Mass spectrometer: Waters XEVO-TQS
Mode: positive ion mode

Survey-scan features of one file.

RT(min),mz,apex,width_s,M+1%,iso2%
8.68,767.667,1.3e8,55,-,-
8.68,767.731,1.3e8,55,-,-
8.68,68.744,1.3e8,88,-,-
8.68,767.539,1.3e8,53,-,-
8.72,767.987,1.3e8,53,-,-
8.72,767.923,1.3e8,53,-,-
8.72,69.000,1.3e8,86,-,-
8.72,767.475,1.3e8,53,-,-
8.72,768.371,1.2e8,51,-,-
8.72,767.283,1.1e8,53,-,-
8.72,767.091,8.3e7,53,-,-
8.75,528.104,1.3e8,6,-,-
8.75,528.040,1.3e8,6,-,-
8.75,527.976,1.3e8,8,-,-
8.75,549.295,1.3e8,12,-,-
8.75,527.912,1.3e8,8,-,-
8.75,527.848,1.3e8,8,-,-
8.75,527.784,1.3e8,8,-,-
8.75,527.720,1.3e8,8,-,-
8.75,527.656,1.3e8,8,-,-
8.75,527.592,1.3e8,10,-,-
8.75,527.336,1.3e8,8,-,-
8.75,527.272,1.3e8,10,-,-
8.75,527.208,1.3e8,8,-,-
8.75,527.144,1.3e8,8,-,-
8.75,527.079,1.3e8,8,-,-
8.75,527.015,1.3e8,8,-,-
8.75,526.951,1.3e8,8,-,-
8.75,526.887,1.3e8,8,-,-
8.75,767.795,1.3e8,55,-,-
8.75,593.470,1.3e8,10,-,-
8.75,571.447,1.3e8,12,-,-
8.75,571.511,1.3e8,12,-,-
8.75,593.406,1.3e8,10,-,-
8.75,593.342,1.3e8,8,-,-
8.75,571.575,1.3e8,14,-,-
8.75,571.639,1.3e8,10,-,-
8.75,593.534,1.3e8,10,-,-
8.75,593.790,1.3e8,8,-,-
8.75,593.726,1.3e8,10,-,-
8.75,593.662,1.3e8,8,-,-
8.75,593.598,1.3e8,10,-,-
8.75,572.151,1.3e8,10,-,-
8.75,572.087,1.3e8,10,-,-
8.75,572.023,1.3e8,14,-,-
8.75,571.959,1.3e8,10,-,-
8.75,571.895,1.3e8,12,-,-
8.75,571.703,1.3e8,12,-,-
8.75,571.831,1.3e8,12,-,-
8.75,571.767,1.3e8,12,-,-
8.79,767.859,1.3e8,55,-,-
8.82,552.112,1.3e8,8,-,-
8.82,552.048,1.3e8,10,-,-
8.82,145.272,1.3e8,128,-,-
8.82,684.379,1.3e8,6,-,-
8.82,684.315,1.3e8,12,-,-
8.82,684.251,1.3e8,12,-,-
8.82,684.187,1.3e8,12,-,-
8.82,68.744,1.3e8,88,-,-
8.82,68.808,1.3e8,86,-,-
8.82,68.872,1.3e8,88,-,-
8.82,68.936,1.3e8,88,-,-
8.82,69.064,1.3e8,88,-,-
8.82,69.128,1.3e8,86,-,-
8.82,69.192,1.3e8,84,-,-
8.82,596.479,1.3e8,10,-,-
8.82,596.415,1.3e8,10,-,-
8.82,596.351,1.3e8,10,-,-
8.82,596.287,1.3e8,10,-,-
8.82,596.159,1.3e8,10,-,-
8.82,596.031,1.3e8,10,-,-
8.82,596.095,1.3e8,10,-,-
8.82,596.223,1.3e8,10,-,-
8.82,640.141,1.3e8,10,-,-
8.82,640.077,1.3e8,12,-,-
8.82,684.123,1.3e8,12,-,-
8.82,768.179,1.3e8,53,-,-
8.82,595.967,1.3e8,10,-,-
8.82,768.115,1.3e8,53,-,-
8.82,551.984,1.3e8,12,-,-
8.82,767.219,1.0e8,51,-,-
8.82,551.920,9.7e7,16,-,-
8.85,360.422,1.3e8,165,-,-
8.85,768.435,1.1e8,47,-,-
8.85,565.493,9.4e7,35,-,-
8.85,565.429,9.0e7,47,-,-
8.85,565.365,9.0e7,49,-,-
8.85,565.557,8.9e7,47,-,-
8.85,768.563,8.8e7,49,-,-
8.85,565.301,8.6e7,35,-,-
8.85,565.621,8.6e7,39,-,-
8.85,768.627,8.5e7,47,-,-
8.85,565.237,8.1e7,27,-,-
8.85,768.756,7.9e7,47,-,-
8.85,565.685,7.9e7,27,-,-
8.85,565.173,7.9e7,27,-,-
8.89,768.051,1.3e8,53,-,-
8.89,767.603,1.3e8,55,-,-
8.89,68.680,1.3e8,84,-,-
8.89,768.243,1.3e8,51,-,-
8.89,768.307,1.2e8,53,-,-
8.89,767.411,1.2e8,51,-,-
8.89,767.347,1.2e8,53,-,-
8.89,767.155,9.7e7,51,-,-
8.89,768.500,9.6e7,53,-,-
8.96,145.272,1.3e8,128,-,-
8.96,359.526,1.3e8,163,-,-
8.96,69.256,1.3e8,75,-,-
9.02,68.616,1.3e8,77,-,-
9.09,68.551,1.3e8,75,-,-
9.09,69.320,1.3e8,65,-,-
9.16,68.487,1.2e8,53,-,-
9.16,69.384,8.4e7,55,-,-
9.19,145.400,1.3e8,65,-,-
9.19,359.846,1.3e8,161,-,-
9.19,359.590,1.3e8,163,-,-
9.19,358.374,1.3e8,163,-,-
9.23,147.322,1.3e8,65,-,-
9.23,147.386,1.3e8,8,-,-
9.23,144.376,1.2e8,51,-,-
9.23,145.465,1.1e8,6,-,-
9.33,126.253,1.3e8,8,-,-
9.33,125.548,1.3e8,8,-,-
9.33,166.789,9.1e7,8,-,-
9.33,166.917,9.1e7,8,-,-
9.33,166.853,8.9e7,8,-,-
9.33,166.981,8.7e7,8,-,-
9.33,126.317,8.7e7,8,-,-
9.33,167.109,8.7e7,8,-,-
9.33,166.661,8.3e7,8,-,-
9.33,167.173,8.2e7,8,-,-
9.33,167.045,8.1e7,8,-,-
9.36,125.740,1.3e8,8,-,-
9.36,125.805,1.3e8,8,-,-
9.36,125.869,1.3e8,8,-,-
9.36,125.933,1.3e8,8,-,-
9.36,125.997,1.3e8,8,-,-
9.36,126.061,1.3e8,8,-,-
9.36,126.189,1.3e8,8,-,-
9.36,145.336,1.3e8,75,-,-
9.36,145.272,1.3e8,128,-,-
9.36,147.258,1.3e8,71,-,-
9.36,147.194,1.3e8,75,-,-
9.36,147.130,1.3e8,75,-,-
9.36,147.065,1.3e8,75,-,-
9.36,147.001,1.3e8,77,-,-
9.36,146.937,1.3e8,75,-,-
9.36,146.873,1.3e8,77,-,-
9.36,146.809,1.3e8,75,-,-
9.36,146.745,1.3e8,75,-,-
9.36,146.681,1.3e8,75,-,-
9.36,146.617,1.3e8,75,-,-
9.36,146.553,1.3e8,75,-,-
9.36,144.440,1.3e8,90,-,-
9.36,146.489,1.3e8,71,-,-
9.36,146.425,1.3e8,67,-,-
9.36,125.676,1.3e8,8,-,-
9.36,125.612,1.3e8,8,-,-
9.36,126.125,1.3e8,8,-,-
9.36,125.484,9.5e7,8,-,-
